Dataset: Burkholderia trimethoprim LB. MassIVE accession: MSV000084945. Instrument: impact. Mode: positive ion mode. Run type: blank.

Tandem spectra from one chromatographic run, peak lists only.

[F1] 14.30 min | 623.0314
475.9943|37
477.9876|41
540.0060|76
623.0312|100

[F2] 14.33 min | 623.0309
393.9692|39
540.0060|72
623.0301|100

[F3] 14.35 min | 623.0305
331.9560|36
475.9920|46
540.0075|87
623.0340|100

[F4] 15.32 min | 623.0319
393.9711|72
413.9734|50
477.9869|56
540.0068|97
558.0158|47
623.0344|100

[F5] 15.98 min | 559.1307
73.0466|1
559.1312|100

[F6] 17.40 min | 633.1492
73.0468|2
223.0635|2
373.0979|3
633.1502|100

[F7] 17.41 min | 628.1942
73.0466|42
149.0450|10
167.0551|5
207.0325|11
223.0638|72
224.0643|14
225.0431|24
266.9995|25
281.0515|26
282.0518|7
285.0102|34
286.0103|8
297.0836|17
299.0618|33
300.0609|5
341.0192|7
355.0692|44
356.0708|18
357.0700|9
359.0286|12
371.1010|100
372.1029|28
373.1004|14
429.0894|6
445.1214|19
446.1228|8

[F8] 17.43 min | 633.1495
374.0998|2
633.1497|100

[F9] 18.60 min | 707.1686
707.1687|100

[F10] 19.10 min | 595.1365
73.0467|49
147.0652|6
149.0442|9
207.0323|56
208.0327|13
223.0631|62
224.0650|11
225.0432|72
226.0437|12
227.0417|8
265.0204|6
266.9992|30
268.0025|5
281.0514|100
282.0521|20
283.0471|10
285.0100|31
286.0104|9
297.0824|7
299.0621|86
300.0625|23
301.0586|12
355.0705|26
356.0717|8

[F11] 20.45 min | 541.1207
73.0468|2
149.0448|2
282.0516|2
283.0495|3
284.0511|2
301.0596|3
302.0631|2
541.1196|100

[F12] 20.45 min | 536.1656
73.0468|31
147.0653|49
148.0668|6
149.0445|55
150.0456|6
167.0558|11
207.0321|8
221.0840|15
223.0640|8
225.0439|10
239.0949|9
281.0510|100
282.0515|27
283.0480|14
299.0618|98
300.0628|24
301.0595|11
326.9668|14
341.0176|8
344.9762|17
415.0360|14
503.1062|39
504.1072|16
505.1048|9
519.1384|24
520.1393|9
521.1342|6
536.1648|21

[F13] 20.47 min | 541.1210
73.0466|2
147.0668|1
148.0665|1
149.0442|1
149.0636|1
150.0448|1
151.0419|1
281.0502|1
282.0512|1
283.0493|2
284.0481|1
285.0456|1
300.0619|1
301.0605|2
302.0600|1
303.0565|1
506.1039|1
522.1384|1
541.1200|100

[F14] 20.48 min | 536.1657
73.0470|31
147.0656|47
148.0662|6
149.0448|45
167.0554|11
207.0322|7
221.0846|14
223.0636|7
225.0426|10
239.0946|9
281.0508|100
282.0515|21
283.0480|11
299.0616|90
300.0623|20
301.0603|8
326.9659|14
341.0172|6
344.9756|15
359.0285|5
415.0364|11
503.1066|34
504.1077|16
505.1050|8
519.1378|21
520.1389|10
521.1359|6
536.1643|20

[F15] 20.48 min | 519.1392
73.0468|35
147.0656|54
148.0661|6
149.0452|54
150.0452|7
167.0555|15
207.0318|8
221.0843|13
223.0633|10
225.0430|10
239.0956|6
265.0206|9
281.0510|100
282.0518|26
283.0446|13
299.0618|95
300.0622|25
301.0601|13
326.9657|12
341.0171|5
344.9757|14
345.9771|3
359.0279|10
415.0367|21
416.0384|10
417.0337|5
503.1074|20
504.1085|8

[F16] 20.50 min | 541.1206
73.0475|1
147.0653|1
148.0658|1
149.0447|2
150.0459|1
281.0502|1
282.0515|2
283.0484|3
284.0504|2
285.0470|1
299.0640|1
300.0611|1
301.0587|3
302.0594|1
506.1046|1
541.1202|100

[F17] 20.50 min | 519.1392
73.0468|30
147.0656|44
148.0668|6
149.0450|52
150.0450|6
167.0554|12
207.0321|6
221.0843|11
223.0637|7
225.0433|10
239.0952|9
265.0204|8
281.0511|100
282.0520|21
283.0484|12
299.0620|93
300.0622|24
301.0595|10
326.9669|12
341.0190|7
344.9768|12
359.0309|7
415.0366|29
416.0372|10
417.0357|5
503.1084|17
504.1071|7
505.1064|5

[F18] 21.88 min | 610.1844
73.0468|87
147.0658|42
149.0450|47
167.0554|10
221.0844|66
222.0854|13
225.0430|8
239.0950|36
240.0971|7
266.9992|52
268.0002|12
268.9802|9
281.0514|45
282.0525|12
285.0101|53
286.0112|13
287.0092|7
299.0623|38
300.0617|8
301.0606|6
326.9660|9
344.9759|7
355.0701|100
356.0703|36
357.0670|16
400.9844|18
418.9966|9
610.1838|77

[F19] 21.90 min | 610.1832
73.0468|79
147.0656|41
149.0448|37
167.0550|7
207.0323|6
221.0843|63
222.0853|13
225.0433|6
239.0950|31
240.0961|5
266.9990|55
267.9991|12
268.9954|7
281.0512|51
282.0520|11
285.0098|46
286.0105|10
299.0617|34
300.0635|8
326.9662|8
344.9767|6
355.0701|100
356.0706|34
357.0684|15
400.9849|19
401.9846|6
418.9951|8
610.1840|68

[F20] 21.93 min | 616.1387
73.0468|51
75.0443|12
147.0660|17
149.0445|20
149.0629|18
150.0440|11
151.0403|14
221.0842|12
222.0849|12
223.0815|20
240.0973|11
241.0925|15
267.0019|13
268.0008|12
268.9969|20
281.0497|10
283.0511|21
284.0508|14
287.0067|27
289.0048|13
299.0615|11
301.0618|23
356.0725|20
357.0678|58
358.0692|41
359.0669|44
614.1816|88
616.1413|100

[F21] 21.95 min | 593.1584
73.0467|50
147.0657|16
149.0450|15
167.0548|6
221.0844|29
222.0852|6
239.0946|27
240.0942|4
266.9998|29
268.0002|7
281.0511|23
282.0523|5
285.0091|33
286.0107|7
299.0613|19
300.0621|4
355.0698|100
356.0707|34
357.0673|12
371.1002|5

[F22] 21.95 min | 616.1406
73.0465|31
74.0483|6
75.0441|14
147.0663|13
149.0446|14
149.0632|9
151.0437|7
221.0848|13
222.0844|10
223.0833|17
239.0950|6
241.0923|8
268.9958|15
269.9958|10
282.0506|6
283.0492|17
285.0477|9
287.0073|19
301.0596|17
302.0605|7
355.0681|8
356.0705|11
357.0681|34
358.0690|22
359.0665|28
404.9785|8
614.1813|56
616.1392|100

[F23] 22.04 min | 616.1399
73.0466|67
74.0476|21
75.0433|22
147.0649|17
149.0444|22
149.0625|18
150.0457|13
151.0426|14
221.0848|22
222.0844|19
223.0818|35
239.0955|19
241.0944|18
268.0007|14
268.9966|26
270.9938|13
283.0482|24
285.0113|19
285.0460|12
287.0075|21
288.0082|15
301.0602|20
356.0696|13
357.0689|50
358.0685|39
359.0666|38
614.1809|77
616.1399|100

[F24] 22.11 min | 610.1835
73.0466|86
74.0475|8
147.0654|43
149.0444|37
167.0549|6
221.0841|65
222.0849|12
225.0428|7
239.0949|33
240.0956|6
266.9988|55
267.9997|11
268.9953|8
281.0507|44
282.0514|11
283.0474|6
285.0095|45
286.0101|12
299.0615|36
300.0619|9
326.9660|8
344.9762|7
355.0699|100
356.0704|30
357.0676|14
400.9849|18
418.9954|8
610.1835|67

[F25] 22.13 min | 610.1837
73.0467|93
74.0479|7
147.0655|43
149.0449|41
167.0558|8
221.0842|62
222.0853|12
239.0950|32
240.0961|7
266.9988|54
267.9996|13
268.9961|8
281.0509|47
282.0523|12
283.0486|7
285.0100|50
286.0105|11
287.0081|7
299.0620|41
300.0627|11
326.9659|8
344.9766|7
355.0699|100
356.0712|31
357.0680|16
400.9842|17
418.9951|11
610.1839|70

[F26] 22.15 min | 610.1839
73.0466|98
147.0656|39
149.0448|35
167.0555|8
221.0844|65
222.0854|13
223.0817|7
225.0436|7
239.0950|39
240.0961|7
266.9991|48
267.9991|13
268.9918|7
281.0517|48
282.0526|10
285.0098|52
286.0102|11
287.0069|6
299.0616|43
300.0626|7
326.9654|7
344.9773|7
355.0701|100
356.0705|33
357.0685|17
400.9846|18
418.9951|10
610.1835|78

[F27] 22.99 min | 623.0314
331.9547|40
393.9717|52
540.0058|96
623.0346|100

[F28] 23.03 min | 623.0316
393.9712|44
413.9754|30
415.9734|37
540.0074|86
623.0318|100

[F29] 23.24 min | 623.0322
393.9690|40
475.9943|26
477.9883|37
540.0067|66
558.0150|21
623.0319|100

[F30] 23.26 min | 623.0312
331.9548|45
393.9728|61
413.9757|26
415.9715|45
455.9882|33
475.9937|45
477.9896|57
540.0062|100
558.0190|40
623.0336|84

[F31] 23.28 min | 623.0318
393.9737|40
415.9697|32
455.9873|33
477.9917|43
540.0065|82
558.0198|28
623.0317|100

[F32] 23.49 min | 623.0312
289.9424|25
331.9529|32
351.9602|27
393.9721|43
413.9764|29
415.9727|26
455.9881|33
475.9914|39
477.9892|49
540.0063|90
558.0158|25
623.0323|100

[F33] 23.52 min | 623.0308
393.9695|37
475.9897|43
477.9873|46
540.0054|94
623.0321|100
